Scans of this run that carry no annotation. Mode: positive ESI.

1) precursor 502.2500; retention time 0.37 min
85.0279 23
86.0963 338
97.0281 21
115.0387 64
127.0384 29
132.1017 999
133.0494 123
133.1052 80
145.0493 99
152.0567 25
163.0603 53
239.1135 21

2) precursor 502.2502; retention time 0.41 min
86.0961 445
87.0991 49
115.0398 52
127.0388 71
129.1035 73
132.1018 999
133.0506 170
133.1050 119
136.0763 41
140.0343 657
141.0357 51
145.0472 107
152.0574 67
163.0600 54
165.0557 65
189.1248 33
203.1371 40
224.1286 140
229.1203 40
261.1452 55
302.0879 206
324.0672 41

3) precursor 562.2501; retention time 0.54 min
120.0805 809
121.0836 79
131.0484 27
149.0595 57
166.0862 999
167.0896 105

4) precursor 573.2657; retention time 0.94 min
146.0600 81
159.0909 31
188.0707 999
189.0741 131
205.0974 305
206.1016 39

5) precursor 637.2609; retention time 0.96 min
146.0600 70
159.0913 25
188.0709 999
189.0742 124
205.0975 340
206.1008 47
267.1349 37

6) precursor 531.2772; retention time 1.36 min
75.0542 39
86.0959 56
129.0664 50
141.0650 68
152.0346 55
158.0916 55
162.0210 48
169.0603 160
179.0497 122
183.0653 201
185.1647 159
186.0871 999
187.0899 103
213.1593 87
225.0765 277
226.0796 39
233.0570 43
240.1341 35
247.1302 73
285.1556 288
286.1588 36
308.0899 97

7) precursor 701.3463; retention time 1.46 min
169.1334 455
173.1295 117
197.1289 349
205.1003 117
212.1035 131
249.1084 220
257.1241 651
292.1289 304
298.1772 209
311.1381 149
311.1718 245
354.1779 466
355.1797 129
425.2509 242
427.2233 126
445.2308 999
446.2314 223
453.2469 279
454.2507 121
554.2919 179
559.2739 206
701.3432 269

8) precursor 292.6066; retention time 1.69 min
84.0445 702
113.0353 121
118.0317 450
119.0503 113
124.0749 107
130.0492 839
131.0460 426
132.0486 195
142.0484 124
142.0869 125
147.0574 813
149.0740 999
155.0816 157
177.0332 987
179.0311 157
180.0381 217
185.0385 275
209.0066 124
231.0436 621
243.0441 137
257.0757 114
261.1265 120

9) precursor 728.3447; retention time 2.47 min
116.0716 32
157.0960 52
169.1358 36
185.0916 75
194.0311 40
247.1294 43
266.1859 34
270.1075 49
288.1180 38
294.1816 76
323.0727 95
344.1805 193
381.2133 36
401.1781 55
441.2349 999
442.2390 236
443.2433 76
510.2520 40
528.2667 134
529.2645 50
581.2935 54
728.3433 119

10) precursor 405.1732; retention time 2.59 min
129.1026 63
136.0751 33
145.0329 29
177.0051 19
259.1181 25
293.0914 45
294.0902 28
403.1581 584
405.1740 999

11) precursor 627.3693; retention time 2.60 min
86.0961 229
132.1011 31
199.1809 27
245.1861 999
246.1898 135
624.0339 37

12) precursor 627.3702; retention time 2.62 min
86.0963 239
132.1014 32
199.1805 24
245.1862 999
246.1894 131
624.0361 33

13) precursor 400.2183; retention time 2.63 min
71.0491 217
85.0280 842
97.0281 88
111.0429 155
115.0408 72
127.0387 234
129.0541 999
133.0499 98
145.0482 229
147.0655 582
158.9956 81
163.0624 85
164.0903 82
177.0079 99
201.0060 83
219.0157 147
237.0286 228
275.0786 127
293.0908 865
294.0920 129
305.0905 157
311.1021 394

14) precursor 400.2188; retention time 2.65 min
71.0489 140
83.0507 69
85.0280 999
86.0331 94
111.0419 124
127.0384 170
129.0543 655
129.1062 85
130.0597 85
143.0002 64
145.0497 239
147.0656 490
163.0608 132
177.0062 78
201.0065 64
201.0490 59
219.0153 102
237.0282 171
275.0813 143
293.0901 708
294.0951 72
311.1020 350

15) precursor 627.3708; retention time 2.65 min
86.0963 268
132.1013 44
193.0848 21
199.1812 28
245.1862 999
246.1902 144
624.0342 62

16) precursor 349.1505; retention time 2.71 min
81.0332 87
85.0277 231
86.0958 58
97.0278 52
99.0439 499
103.0389 679
109.0286 253
110.0681 75
120.0805 63
127.0389 999
128.0424 84
129.1023 130
136.0684 44
137.0621 52
142.0847 67
145.0496 83
183.0817 69
187.0608 89
187.1057 70
188.1156 62
243.1054 62
271.0978 56

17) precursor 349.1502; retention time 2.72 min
69.0345 65
81.0328 64
84.0799 27
85.0286 283
97.0290 91
99.0442 351
103.0392 522
104.0413 34
109.0289 344
110.0713 101
120.0820 67
127.0390 999
128.0418 75
129.1033 117
136.0779 27
145.0490 77
156.0820 34
183.0824 32
187.0587 84
187.1067 63
188.1118 27
211.0763 36

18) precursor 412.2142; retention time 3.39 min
86.0971 65
110.0729 30
116.0714 21
120.0819 32
125.0013 85
129.1044 44
147.0454 255
165.0570 109
171.1516 20
184.0750 999
185.0792 64
199.1453 22
229.1469 23

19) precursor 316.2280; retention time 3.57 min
86.0974 999
87.1041 46
110.0731 136
116.0742 46
120.0820 74
124.9980 41
129.1061 70
132.0992 55
141.1043 44
144.0818 73
146.0612 229
149.0633 68
151.0815 41
157.1362 698
158.1391 99
159.0919 135
160.1363 103
185.1350 57
186.1285 41
188.0735 510
223.1654 43
245.1919 89

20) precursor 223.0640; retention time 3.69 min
106.0434 137
107.0513 217
118.0452 56
133.0296 93
134.0370 243
135.0458 178
147.0437 53
148.0210 66
149.0260 53
150.0332 92
151.0419 58
162.0343 999
163.0407 167
178.0281 167
179.0364 376
180.0452 61
190.0298 624
191.0352 82
193.0170 85
207.0328 286
208.0399 301
223.0636 467

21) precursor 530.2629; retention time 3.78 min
86.0977 107
103.0405 84
127.0407 195
129.1043 366
136.0779 999
137.0818 104
145.0522 160
149.0986 362
161.0990 95
162.0257 156
179.0511 190
183.0798 111
184.0773 149
186.1270 229
189.1295 104
201.1273 71
207.1147 109
207.1420 318
209.1559 124
235.1009 65
249.1642 66
462.2790 62

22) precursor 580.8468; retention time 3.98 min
86.0974 77
115.0870 46
120.0822 44
129.1048 209
136.0777 999
137.0807 102
143.0844 76
169.1368 63
171.1166 48
186.1270 97
201.1267 46
249.1648 119
263.1445 85
271.0645 429
272.0700 65
272.1643 67
283.1819 249
284.1823 48
306.1504 193
340.2031 109
425.2972 66
453.2900 88

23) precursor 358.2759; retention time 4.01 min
86.0976 999
87.1011 89
110.0741 53
119.0844 71
129.0656 53
133.1041 112
137.0632 217
144.1040 54
147.0849 88
161.0995 69
175.0773 122
182.1262 72
183.1485 61
197.1362 81
199.1848 591
200.1883 89
207.0874 60
245.1881 185
356.1818 120

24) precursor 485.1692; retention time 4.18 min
85.0284 92
86.0967 66
97.0290 115
99.0445 134
103.0390 254
109.0286 117
119.0503 58
120.0803 82
127.0396 675
128.0423 53
129.1028 114
131.0898 41
136.0768 42
137.0615 39
145.0509 203
147.0447 999
148.0479 100
163.0607 45
179.0728 83
184.0750 42
271.0812 50
483.2240 81

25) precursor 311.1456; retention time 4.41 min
92.0491 281
93.0529 49
95.0844 33
108.0433 519
110.0605 91
127.0466 34
131.0827 36
141.0517 40
147.0446 86
154.0597 121
155.0670 95
156.0104 478
156.0758 999
157.0095 36
157.0780 76
163.1096 32
173.0580 106
209.1126 51
218.0208 74
230.0753 60
245.1002 100
311.1451 918

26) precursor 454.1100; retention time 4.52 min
84.0429 79
99.0253 68
104.9816 999
106.9776 105
113.0413 99
116.0523 311
129.0996 139
130.0496 155
142.0845 66
147.0282 361
148.0270 75
162.0203 195
170.0801 484
179.0475 151
184.0706 163
202.0526 409
203.0540 66
219.0773 386
233.0567 82
273.0909 72
291.0648 65
348.1187 104

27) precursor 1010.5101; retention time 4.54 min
227.1008 324
231.0957 999
232.0988 100
243.1067 132
326.1684 276
441.1944 349
455.2099 337
473.1965 109
524.3042 176
526.2467 211
540.2618 412
541.2653 127
597.2820 217
623.3715 186
669.3034 299
670.3046 104
736.4543 94
740.3394 405
741.3419 163
811.3762 358
812.3788 139
978.5540 186

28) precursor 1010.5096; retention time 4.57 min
227.1008 361
231.0956 999
243.1069 145
296.1950 119
298.1742 99
326.1689 278
359.1526 101
441.1940 351
455.2100 354
524.3041 180
526.2465 232
540.2610 409
541.2637 106
597.2824 228
623.3704 203
669.3019 295
670.3048 106
740.3394 359
741.3417 148
811.3752 300
812.3807 120
978.5533 157

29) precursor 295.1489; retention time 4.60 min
117.0683 25
145.0634 38
173.0581 147
175.0749 64
177.0531 35
187.0722 31
191.0683 107
203.0686 390
204.0715 54
205.0832 35
215.0697 24
221.0784 999
222.0819 132
229.1208 23
233.0798 26
257.1136 54
275.1264 33
293.1361 20
295.1481 61

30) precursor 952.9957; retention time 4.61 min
226.1166 205
227.1007 999
243.1070 426
296.1950 201
326.1682 580
358.1680 236
423.1827 199
441.1941 700
455.2092 700
496.2725 245
524.3030 351
526.2461 421
540.2610 765
541.2643 225
560.7914 274
597.2822 430
610.3271 235
623.3687 370
669.3029 539
740.3381 660
741.3419 254
811.3748 516

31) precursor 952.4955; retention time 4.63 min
199.1059 221
226.1162 221
227.1005 999
243.1063 414
296.1954 211
298.1727 210
326.1683 580
423.1829 204
441.1933 604
455.2095 729
524.3029 384
526.2455 442
540.2608 682
541.2634 205
560.7937 237
597.2825 441
610.3257 256
623.3690 406
669.3030 512
740.3395 649
741.3392 221
811.3759 440

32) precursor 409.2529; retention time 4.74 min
95.0490 28
121.0991 29
135.0815 33
173.1310 29
193.1205 28
216.1235 28
346.2314 29
349.1773 27
349.2324 276
350.2361 34
407.1674 53
407.2411 57
409.2526 999

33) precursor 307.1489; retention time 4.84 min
105.0678 76
109.1031 48
134.1020 42
145.0623 65
173.0578 117
175.0757 68
191.0692 123
203.0699 373
205.1156 47
207.1338 97
209.1514 125
210.1566 144
221.0788 999
229.1199 54
233.0839 60
247.1283 112
257.1090 49
275.1220 65
307.1487 939

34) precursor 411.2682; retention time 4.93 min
107.0848 12
119.0835 17
135.1098 16
145.1009 12
147.0783 16
149.0938 12
153.0650 26
201.1267 13
253.1354 20
323.1095 16
349.2285 19
351.2468 93
352.2480 15
393.2658 16
409.2131 21
409.2527 118
411.2678 999

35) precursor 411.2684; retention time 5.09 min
95.0843 15
107.0503 12
121.0644 13
129.0669 13
131.0849 15
163.1080 12
207.0661 42
214.1217 15
253.1366 12
267.1168 12
309.1670 27
331.2280 13
349.2345 40
350.2391 15
351.2450 101
352.2592 27
391.2387 14
395.2697 12
409.1788 18
409.2529 443
411.2681 999

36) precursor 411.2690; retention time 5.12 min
81.0330 77
83.0508 47
105.0695 47
107.0482 189
119.0841 92
129.0689 52
131.0862 53
133.1003 51
145.1039 58
147.1160 65
151.1059 50
157.1064 47
163.1120 47
171.1160 58
187.1129 64
201.1233 83
233.1554 48
253.1389 50
349.2338 148
351.2406 69
409.2529 999
411.2668 959

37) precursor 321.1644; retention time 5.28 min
93.0684 25
95.0849 23
159.1188 33
219.1321 122
223.1669 25
224.1706 34
243.1337 37
261.1428 75
321.1642 999

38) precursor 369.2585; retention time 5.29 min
119.0843 75
121.1000 52
131.0845 105
133.0960 117
135.0773 48
145.0963 77
147.1158 91
159.1151 81
163.1104 48
367.1686 126
367.2040 65
369.2591 999

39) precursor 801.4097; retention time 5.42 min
86.0956 319
129.1004 164
159.0750 492
187.0691 824
187.1434 333
191.0649 271
213.0849 150
215.1377 162
229.1163 239
258.1076 376
304.1473 233
330.1633 173
373.1322 999
374.1337 254
405.1919 153
486.2152 725
487.2186 177
599.3007 270
640.8331 264
649.8379 197
650.3418 150
728.3461 177

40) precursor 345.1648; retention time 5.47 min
79.0532 26
95.0816 24
105.0663 23
107.0818 31
121.0986 25
131.0813 24
133.0960 35
135.1129 29
147.1170 38
235.1665 52
243.1330 188
285.1485 68
345.1646 999

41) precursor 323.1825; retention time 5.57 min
79.0536 90
81.0298 54
83.0504 55
91.0511 61
95.0478 70
95.0857 51
105.0691 58
107.0480 141
113.0593 159
117.0669 76
119.0841 76
129.0658 70
133.0995 55
145.0619 69
145.0995 51
159.1120 51
171.1151 82
191.0685 50
203.0690 178
221.0796 999
293.1367 58
323.1836 50

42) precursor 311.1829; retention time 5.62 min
79.0540 133
81.0325 267
81.0692 116
93.0685 139
95.0834 126
105.0684 216
107.0481 236
107.0848 183
109.0999 139
119.0828 135
121.0642 380
121.0997 167
131.0846 230
133.0986 163
135.1149 153
141.1246 378
145.0991 153
147.1130 132
163.1104 126
233.1516 999
234.1566 112
277.2144 121

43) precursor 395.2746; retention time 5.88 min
81.0323 67
81.0701 42
93.0684 37
95.0820 49
105.0694 34
107.0852 57
119.0845 51
121.0656 38
121.1000 56
131.0845 50
133.1015 58
135.1148 63
145.1001 50
159.1198 36
193.1213 72
205.0498 40
293.1698 55
315.2285 41
317.2434 76
335.2553 48
393.2575 225
395.2736 999

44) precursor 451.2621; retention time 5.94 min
293.1309 80
294.2440 55
295.1481 52
321.1654 119
325.1597 141
339.1735 54
347.2159 146
348.2217 35
349.2353 95
350.2340 39
351.1758 136
351.2502 39
363.1808 39
371.2217 57
373.2346 54
389.2260 63
391.2454 87
393.2577 65
433.2563 77
448.2348 63
449.2481 982
451.2639 999

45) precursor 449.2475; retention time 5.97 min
93.0693 48
133.1008 90
195.1358 82
281.1348 53
295.1503 76
317.2491 90
319.1503 56
321.1306 89
321.1642 114
323.1475 70
337.1562 64
345.2009 168
347.2148 251
349.2333 112
369.2011 57
371.2169 55
373.2309 121
389.2292 111
391.2424 137
393.2611 81
447.2332 539
449.2473 999

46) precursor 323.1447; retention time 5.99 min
93.0706 64
98.9830 67
119.0849 48
131.0820 54
145.0950 63
209.1551 114
251.1240 104
323.1429 999

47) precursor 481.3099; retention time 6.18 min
81.0343 7
133.0995 9
191.1020 7
195.1405 9
295.1461 13
377.2649 45
378.2675 10
379.2395 13
379.2788 77
380.2814 20
381.2214 14
401.2714 11
403.2789 46
404.2773 18
419.2733 11
421.2907 144
422.2931 41
423.2975 9
435.2692 9
437.2852 15
479.2946 217
481.3100 999

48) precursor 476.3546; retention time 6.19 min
81.0328 71
119.0840 80
121.0636 134
131.0845 81
133.0639 78
133.1013 74
135.0781 58
135.1150 74
137.0957 56
145.0990 59
159.1135 95
161.1311 59
193.1191 212
195.1364 999
196.1362 97
211.1308 175
213.1502 69
235.1670 240
236.1684 66
317.2449 197
379.2800 71
421.2907 104

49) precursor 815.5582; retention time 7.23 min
184.0727 28
415.2434 371
416.2463 254
417.2529 68
419.2740 999
420.2783 256
421.2809 40

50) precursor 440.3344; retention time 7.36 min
109.1003 41
135.1189 57
149.0931 47
149.1311 61
153.1276 81
317.2455 999
318.2473 211
438.5032 313

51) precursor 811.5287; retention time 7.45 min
184.0725 309
417.2595 999
418.2628 247
419.2660 43
808.5789 29

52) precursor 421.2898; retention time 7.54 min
419.2743 251
421.2902 999

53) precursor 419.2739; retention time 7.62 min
112.0483 14
142.0579 20
171.0599 19
293.1355 28
357.2352 17
417.2598 153
419.2746 999

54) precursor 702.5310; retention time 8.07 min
89.0583 296
131.0682 79
133.0859 999
134.0892 92
175.0984 68
177.1115 637
184.0436 69
184.0727 883
221.1386 143
361.2685 285
503.3072 391
504.3080 166
561.4833 86
601.5054 97
702.5278 224

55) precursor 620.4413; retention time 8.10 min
269.9342 33
289.9420 54
291.9361 37
331.9494 50
333.9494 39
351.9565 55
352.9421 32
353.9552 56
393.9689 187
395.9627 34
413.9749 102
415.9708 136
455.9856 154
457.9802 43
475.9906 223
477.9863 420
478.9886 42
540.0029 999
541.0071 91
558.0145 332
559.0106 57
620.4396 402

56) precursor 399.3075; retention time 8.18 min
184.0731 60
319.1944 60
337.2085 210
338.2066 68
355.2241 52
399.3058 999

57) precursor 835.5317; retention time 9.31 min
95.0846 27
109.0987 28
146.9823 24
184.0731 636
185.0745 53
239.2342 42
263.2386 33
313.2742 40
337.2743 25
575.5005 999
576.5037 378
577.5115 98
601.5248 22
651.5270 29
653.5532 36

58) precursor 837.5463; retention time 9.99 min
184.0727 829
185.0770 48
239.2361 44
265.2516 49
313.2723 32
575.4998 24
577.5176 999
578.5215 430
579.5243 85
653.5477 31
834.5981 22

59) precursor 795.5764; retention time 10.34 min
86.0957 32
146.9806 96
162.9548 114
184.0721 999
185.0746 69
478.3279 22
502.3271 33
504.3385 31
577.5123 20
601.5221 37
623.5006 57
624.5041 30
655.5646 95
656.5649 32
737.4480 42
738.4485 23
739.4662 93
740.4649 38
747.4847 60
748.4937 28
784.5831 69
785.5815 51

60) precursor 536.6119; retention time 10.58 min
270.3126 59
534.5753 41
536.6120 999

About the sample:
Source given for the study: food metagenome
MS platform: maXis
Run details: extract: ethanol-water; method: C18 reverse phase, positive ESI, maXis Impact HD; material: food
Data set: GFOP - Food - Plate1-26;28
